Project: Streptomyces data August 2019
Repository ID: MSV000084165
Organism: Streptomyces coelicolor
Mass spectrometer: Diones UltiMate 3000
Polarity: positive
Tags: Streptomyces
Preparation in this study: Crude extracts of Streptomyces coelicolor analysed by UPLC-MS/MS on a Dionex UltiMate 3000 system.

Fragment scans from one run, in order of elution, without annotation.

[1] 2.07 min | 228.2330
228.233,100
163.940,11
181.952,11
113.964,6
84.992,5

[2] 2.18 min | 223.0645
223.063,100
120.081,20
149.024,16
207.032,15
181.101,11
188.061,9
177.055,9
84.920,8
63.900,8

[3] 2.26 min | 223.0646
223.064,100
120.081,35
207.032,20
149.024,9
51.992,7

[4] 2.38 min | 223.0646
120.081,100
223.064,86
166.086,56
149.023,35
207.034,17
197.802,9
179.807,9

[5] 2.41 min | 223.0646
120.081,100
223.064,93
166.087,53
149.024,18
149.927,10
176.948,10
170.953,10
128.008,9

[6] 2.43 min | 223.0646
120.081,100
223.064,80
166.087,61
207.033,13
149.024,13
201.096,10
183.207,10
119.901,9
110.955,9
62.886,8

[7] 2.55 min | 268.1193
222.113,100
136.062,46
162.092,28
166.087,17
120.082,15
186.091,12
50.947,6
54.944,5

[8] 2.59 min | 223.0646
223.063,100
120.081,92
166.087,51
207.034,18
149.024,14

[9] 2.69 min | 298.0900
298.089,100
226.069,34
256.896,7
83.086,6

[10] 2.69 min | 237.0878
175.087,100
213.922,52
161.071,46
166.087,32
237.088,31
120.081,18
169.933,16
219.078,7
190.954,7
55.936,6
183.912,6
201.922,6
177.066,6
115.965,6
219.934,4
58.082,4

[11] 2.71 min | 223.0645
223.064,100
120.082,48
166.087,23
207.033,17
193.810,9
134.825,9

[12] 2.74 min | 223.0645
223.064,100
120.081,50
207.032,22
149.024,17
166.087,11

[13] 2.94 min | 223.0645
120.081,100
223.064,93
166.086,59
207.033,20
208.930,12
130.831,11
148.962,10
113.840,9
93.974,9
71.092,8

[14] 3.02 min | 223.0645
223.064,100
120.081,81
166.086,72
149.025,13
177.103,12
95.110,8
59.967,8
53.893,8

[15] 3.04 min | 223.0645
120.081,100
223.062,77
166.087,56
207.033,19
149.024,9
97.955,8

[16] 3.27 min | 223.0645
223.064,100
149.024,24
207.033,23
126.903,12
177.203,11
73.038,11
67.916,9

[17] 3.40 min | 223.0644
223.064,100
149.024,24
107.055,14
73.030,8
55.927,8
59.906,8

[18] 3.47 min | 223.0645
223.063,100
207.032,15
149.023,14
200.836,10
121.920,10
218.183,10
218.253,10

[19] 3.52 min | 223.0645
223.064,100
149.024,18
207.033,18
159.061,8

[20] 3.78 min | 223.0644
223.063,100
207.033,23
149.024,18
177.110,16
59.921,11

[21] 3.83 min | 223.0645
223.063,100
149.024,24
207.034,12
115.854,11
105.021,10

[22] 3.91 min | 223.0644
223.064,100
207.032,16
98.949,10
102.871,10
67.094,8

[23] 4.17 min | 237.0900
146.060,100
213.922,34
191.082,17
203.082,16
169.933,10
157.076,10
237.091,6
148.039,5
55.935,4
201.923,4
118.066,3
202.048,3
111.872,3

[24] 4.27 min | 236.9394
213.923,100
146.060,77
201.923,25
55.935,12
169.933,11
191.081,10
231.931,9
136.077,7
219.934,7
176.968,6
228.261,6
216.959,6
55.893,5

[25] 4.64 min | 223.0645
223.064,100
207.033,21
149.025,13
145.186,9
82.986,9
85.878,9
95.088,8

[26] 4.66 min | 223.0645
223.064,100
189.852,14
149.025,11
86.950,10
96.992,10
74.089,9

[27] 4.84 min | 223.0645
223.064,100
149.024,38
207.033,16
167.165,10
199.996,10
120.104,10
53.938,7

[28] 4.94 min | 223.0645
223.064,100
207.032,25
149.024,20
167.121,11
80.002,10

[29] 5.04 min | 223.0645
223.064,100
149.024,53
92.213,13
179.357,12
98.529,10
70.510,9
56.205,9
75.713,9
76.733,8
90.329,8

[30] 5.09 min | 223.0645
223.064,100
149.024,19
207.033,18
184.078,12
187.021,10
183.797,9
90.880,9

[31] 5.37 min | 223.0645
223.063,100
207.033,23
149.024,20
79.037,12
83.037,11

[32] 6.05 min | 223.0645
223.063,100
149.024,25
152.990,13
169.917,13
58.061,10

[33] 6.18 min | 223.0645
223.063,100
149.024,19
181.804,15
84.960,13

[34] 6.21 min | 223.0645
223.064,100
207.033,21
149.024,17
205.804,13
60.092,9

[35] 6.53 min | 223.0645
191.082,100
223.064,77
149.024,50
161.071,16
213.000,13

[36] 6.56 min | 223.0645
191.082,100
223.065,81
149.024,26
161.071,22
207.032,17
192.090,16
77.966,11

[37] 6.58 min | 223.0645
191.082,100
223.064,89
149.023,26
207.034,20
161.071,20
192.089,16
116.988,11
117.065,11
66.931,10
60.986,10

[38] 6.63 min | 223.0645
191.082,100
223.064,68
149.024,22
207.032,15
93.990,11
87.907,9
57.977,8

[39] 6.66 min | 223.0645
191.082,100
223.064,44
149.024,9
199.999,9
145.855,7
209.035,7
64.015,7
141.879,7
119.085,6
77.930,6
53.929,6

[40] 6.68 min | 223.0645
191.082,100
223.065,56
149.023,13

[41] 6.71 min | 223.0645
191.081,100
223.064,45
207.032,14
149.023,8
72.954,8
65.023,7

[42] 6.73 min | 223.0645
191.081,100
223.064,44
149.024,31
199.997,9
152.833,8

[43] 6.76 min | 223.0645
191.081,100
223.064,47
149.024,10
207.034,9
176.948,8

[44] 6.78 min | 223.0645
191.081,100
223.063,61
149.023,13
165.957,7
205.952,7
51.055,7

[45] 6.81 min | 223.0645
191.081,100
223.064,63
149.024,30
199.997,10
176.982,8
130.908,8

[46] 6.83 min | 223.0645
191.082,100
223.064,29
149.024,12
199.999,6
170.154,5

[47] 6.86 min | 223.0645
191.081,100
223.064,37
149.024,12
210.229,6
215.920,6
100.135,5

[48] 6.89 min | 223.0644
191.082,100
223.065,52
207.033,13
167.088,7

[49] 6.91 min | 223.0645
191.082,100
223.064,60
149.023,12
199.998,8
72.076,7
134.947,7

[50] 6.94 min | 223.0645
191.082,100
223.064,57
129.050,8
71.932,7

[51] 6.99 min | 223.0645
191.082,100
223.064,43
149.023,14
207.032,10
178.121,8
